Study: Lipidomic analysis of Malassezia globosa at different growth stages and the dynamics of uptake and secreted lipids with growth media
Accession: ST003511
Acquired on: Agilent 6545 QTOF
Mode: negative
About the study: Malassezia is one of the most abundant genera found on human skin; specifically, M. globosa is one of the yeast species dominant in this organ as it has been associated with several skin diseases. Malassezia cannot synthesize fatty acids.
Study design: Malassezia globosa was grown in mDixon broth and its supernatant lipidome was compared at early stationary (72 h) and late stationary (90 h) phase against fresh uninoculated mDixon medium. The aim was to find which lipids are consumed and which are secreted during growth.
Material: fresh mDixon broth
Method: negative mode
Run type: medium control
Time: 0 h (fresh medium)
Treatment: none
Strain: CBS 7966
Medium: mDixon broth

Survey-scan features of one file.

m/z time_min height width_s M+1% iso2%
381.233 7.33 3.9e3 3 25 -
389.252 7.33 3.8e3 3 24 21
668.497 7.34 4.8e3 3 - -
133.011 7.34 4.2e3 3 - -
640.485 7.34 3.5e3 3 - -
388.248 7.34 3.4e3 2 - -
451.326 7.35 3.4e3 4 33 -
421.228 7.35 4.2e3 4 - -
158.012 7.41 7.6e3 6 - -
331.265 7.43 3.5e3 3 - -
487.310 7.44 4.1e3 6 33 -
130.996 7.45 4.3e3 5 - -
202.019 7.45 4.0e3 6 - -
130.017 7.45 3.7e3 6 - -
205.014 7.46 4.7e3 7 - -
159.009 7.46 1.0e4 7 - -
131.014 7.46 5.2e3 6 - -
165.041 7.50 3.4e3 3 - -
327.291 7.52 4.5e3 4 23 -
423.295 7.53 6.9e3 6 - -
443.301 7.53 4.6e3 4 29 -
353.202 7.53 3.5e3 3 - -
693.514 7.53 8.8e3 3 41 14
265.149 7.53 8.2e3 4 17 -
133.012 7.53 5.9e3 5 - -
455.264 7.53 4.6e3 3 - -
369.264 7.53 3.8e3 4 32 32
367.248 7.53 3.7e3 3 - -
339.201 7.54 4.4e4 4 23 5
677.519 7.54 3.6e4 3 47 22
871.761 7.54 3.3e4 3 61 18
440.270 7.54 3.1e4 4 - -
413.254 7.54 2.4e4 3 - -
293.179 7.54 1.5e4 5 21 5
721.527 7.54 1.3e4 3 47 16
412.258 7.54 1.1e4 4 - -
437.311 7.54 9.4e3 5 - -
337.206 7.54 8.3e3 4 22 -
870.763 7.54 6.7e3 3 - -
675.525 7.54 6.5e3 3 - -
692.516 7.54 6.2e3 3 - -
421.228 7.54 6.0e3 4 32 -
409.280 7.54 6.0e3 5 - -
381.233 7.54 5.1e3 4 33 25
457.264 7.54 4.7e3 4 - -
634.513 7.54 4.5e3 3 - -
451.293 7.54 4.2e3 5 41 -
321.212 7.54 3.3e3 3 19 -
281.253 7.54 5.0e5 6 - -
282.253 7.54 3.4e5 4 12 1
325.186 7.54 6.1e4 4 20 5
441.267 7.54 4.3e4 4 25 10
563.507 7.54 4.2e4 3 40 11
649.507 7.54 3.0e4 3 44 13
676.522 7.54 2.3e4 3 - -
635.510 7.54 1.9e4 3 45 11
648.509 7.54 1.4e4 3 - -
720.529 7.54 1.1e4 3 - -
399.258 7.54 1.1e4 3 30 -
415.268 7.54 9.3e3 4 26 -
915.768 7.54 8.2e3 3 59 19
485.275 7.54 8.1e3 4 26 -
130.996 7.54 7.3e3 4 - -
745.612 7.54 7.2e3 5 56 24
484.278 7.54 7.1e3 4 - -
349.238 7.54 7.1e3 4 28 -
414.265 7.54 6.6e3 4 - -
469.262 7.54 6.0e3 4 41 29
693.551 7.54 4.8e3 4 38 -
353.252 7.54 4.6e3 3 21 -
483.279 7.54 4.6e3 4 - -
275.170 7.54 4.6e3 4 17 -
914.768 7.54 4.0e3 3 - -
132.015 7.54 3.7e3 3 - -
585.488 7.54 3.5e3 4 42 -
427.251 7.54 3.4e3 4 39 -
929.803 7.54 3.3e3 4 67 24
465.306 7.54 3.3e3 3 39 -
311.170 7.55 4.3e4 4 22 -
327.255 7.55 9.6e3 4 18 -
439.273 7.55 7.6e3 4 - -
297.154 7.55 7.5e3 4 29 -
309.175 7.55 5.5e3 3 17 -
719.531 7.55 4.5e3 3 - -
395.263 7.55 4.3e3 5 30 41
468.265 7.55 4.3e3 4 - -
147.008 7.55 3.4e3 4 - -
451.327 7.56 1.0e4 6 - -
750.533 7.56 4.0e3 3 68 -
105.017 7.56 3.6e3 4 - -
313.079 7.60 6.8e3 4 30 21
165.041 7.60 4.1e3 4 - -
112.986 7.62 7.2e3 67 - -
134.865 7.62 3.3e3 5 - -
130.996 7.67 3.9e3 5 - -
281.250 7.71 7.8e4 4 18 -
726.533 7.72 5.5e3 3 56 26
745.612 7.75 6.9e3 25 - -
746.616 7.77 4.2e3 22 - -
269.250 7.77 8.5e3 3 21 -
307.265 7.81 5.1e3 4 30 -
205.014 7.87 5.8e3 52 - -
269.250 7.99 6.6e3 3 21 -
202.019 8.04 4.5e3 39 - -
204.018 8.04 4.2e3 53 - -
765.570 8.04 7.0e3 4 55 19
159.009 8.12 1.2e4 55 - -
131.014 8.27 7.2e3 53 - -
130.017 8.28 5.0e3 52 - -
702.534 8.29 1.5e4 3 47 11
158.012 8.34 9.1e3 54 - -
157.015 8.43 4.0e3 15 - -
203.016 8.45 4.9e3 40 - -
728.550 8.46 1.1e4 4 51 14
130.996 8.47 5.9e3 53 - -
1033.988 8.51 8.8e4 78 - -
487.310 8.60 6.1e3 53 35 -
175.004 8.61 3.3e3 38 - -
486.314 8.63 3.3e3 53 - -
313.079 8.66 4.5e3 5 34 -
293.178 8.67 5.3e3 4 25 -
165.041 8.68 1.0e4 5 - -
459.329 8.68 4.0e3 5 45 -
283.266 8.68 2.1e5 4 20 2
325.186 8.68 1.3e4 4 23 -
479.358 8.68 1.1e4 4 34 10
311.170 8.68 1.1e4 3 26 9
443.283 8.68 8.0e3 4 35 -
745.612 8.68 7.9e3 4 51 16
465.343 8.68 6.2e3 4 30 -
339.201 8.69 9.8e3 4 29 -
442.286 8.69 5.7e3 3 - -
415.271 8.69 4.2e3 3 25 -
567.538 8.69 5.0e3 4 44 -
239.060 8.69 3.8e3 5 - -
202.019 8.76 3.4e3 7 - -
203.016 8.80 3.8e3 7 - -
309.281 8.83 1.7e4 4 21 4
479.358 8.86 3.7e3 5 41 13
119.036 8.87 5.0e3 20 - -
593.480 9.09 3.8e3 5 40 -
710.538 9.11 5.2e3 4 63 20
203.016 9.24 5.0e3 247 - -
783.171 9.29 4.0e3 5 75 51
730.565 9.47 5.4e3 4 61 15
686.539 9.92 9.3e3 4 51 17
1033.988 10.05 8.1e4 105 - -
712.554 10.07 9.2e3 4 55 18
645.512 10.14 6.7e3 4 - -
671.528 10.34 4.8e3 5 49 20
857.191 10.55 4.5e3 6 80 68
205.014 11.18 5.9e3 368 - -
714.570 11.34 4.2e3 5 46 27
1033.988 11.63 8.8e4 92 - -
729.618 11.84 8.0e3 8 50 -
931.210 11.89 5.3e3 5 78 59
579.502 12.01 1.2e4 5 42 14
579.502 12.34 1.5e4 5 42 11
174.007 12.43 3.4e3 22 - -
629.517 12.75 5.6e3 5 45 14
655.532 12.93 5.6e3 5 57 20
1175.780 13.05 1.0e4 5 76 35
803.107 13.18 4.0e3 4 72 56
1005.229 13.24 5.4e3 5 90 72
1033.988 13.35 8.5e4 90 - -
803.108 13.38 5.9e3 7 - -
804.109 13.39 4.9e3 6 - -
805.107 13.39 4.2e3 7 - -
743.141 13.73 8.6e3 5 69 61
1027.869 13.86 7.7e3 5 61 -
743.141 14.13 4.7e3 5 60 56
559.475 14.15 7.3e3 6 49 -
1079.248 14.54 5.0e3 5 99 84
175.004 14.94 4.9e3 339 - -
1033.988 14.96 8.4e4 114 - -
158.012 15.10 1.1e4 528 - -
174.007 15.12 4.1e3 9 - -
202.019 15.12 4.6e3 61 - -
561.491 15.13 5.7e3 9 41 -
157.015 15.15 3.6e3 24 - -
325.185 15.15 4.1e3 8 24 -
204.995 15.16 5.1e3 2 - -
130.000 15.16 5.6e3 221 - -
131.014 15.17 9.0e3 329 - -
159.009 15.20 1.4e4 530 - -
130.017 15.21 6.7e3 168 - -
1027.163 15.21 3.5e3 9 66 -
204.018 15.23 5.1e3 56 - -
1026.165 15.24 3.5e3 9 - -
875.147 15.61 5.5e3 5 - -
876.147 15.62 5.5e3 5 77 39
1153.266 15.75 4.6e3 5 106 93
130.996 16.39 9.5e3 259 - -
325.185 16.49 4.6e3 6 - -
515.323 16.51 7.3e3 265 - -
529.465 16.51 6.1e3 6 34 -
1220.136 16.53 8.2e3 6 65 -
1056.048 16.53 6.3e3 5 85 67
1217.136 16.54 9.0e3 6 110 -
1055.047 16.54 5.4e3 5 - -
